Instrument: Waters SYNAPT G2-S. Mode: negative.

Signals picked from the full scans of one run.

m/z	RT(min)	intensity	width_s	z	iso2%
609.225	8.17	6.3e3	4	1	-
463.223	8.17	4.9e3	3	1	-
517.316	8.20	7.9e3	3	-	-
209.155	8.22	7.9e4	5	-	-
321.132	8.22	3.0e4	5	-	-
631.347	8.22	1.5e4	5	1	-
253.144	8.22	1.3e4	5	-	-
471.311	8.22	6.6e3	4	-	-
617.272	8.27	8.3e3	5	1	-
407.280	8.28	3.6e6	5	1	3
815.566	8.28	5.7e5	3	1	-
411.305	8.28	5.2e5	5	-	-
837.547	8.28	4.4e5	5	1	11
841.572	8.28	1.2e5	3	-	-
413.311	8.28	1.4e4	3	-	-
818.577	8.28	1.3e4	3	-	-
507.204	8.28	9.7e3	3	-	-
443.256	8.28	9.0e3	6	1	36
453.285	8.28	8.1e3	6	1	5
465.238	8.28	5.9e3	6	1	45
345.279	8.28	5.7e3	3	-	-
501.281	8.28	5.4e3	42	-	-
343.264	8.28	4.9e3	3	-	-
475.267	8.32	7.8e4	4	1	4
543.254	8.32	9.9e3	4	1	-
905.534	8.32	8.1e3	6	1	-
293.086	8.34	8.5e4	4	1	3
371.207	8.34	9.2e3	4	-	-
261.115	8.35	5.0e4	4	1	-
395.310	8.37	7.5e5	3	1	2
463.297	8.37	9.5e4	4	1	5
813.608	8.37	4.9e4	3	-	-
441.315	8.37	4.5e4	3	1	-
531.284	8.37	6.7e3	5	1	7
391.285	8.39	1.8e5	4	1	3
459.272	8.39	2.4e4	4	1	-
455.241	8.39	1.2e4	4	1	6
437.290	8.39	9.7e3	4	1	-
261.114	8.45	4.5e4	6	1	-
267.114	8.47	2.0e4	5	-	-
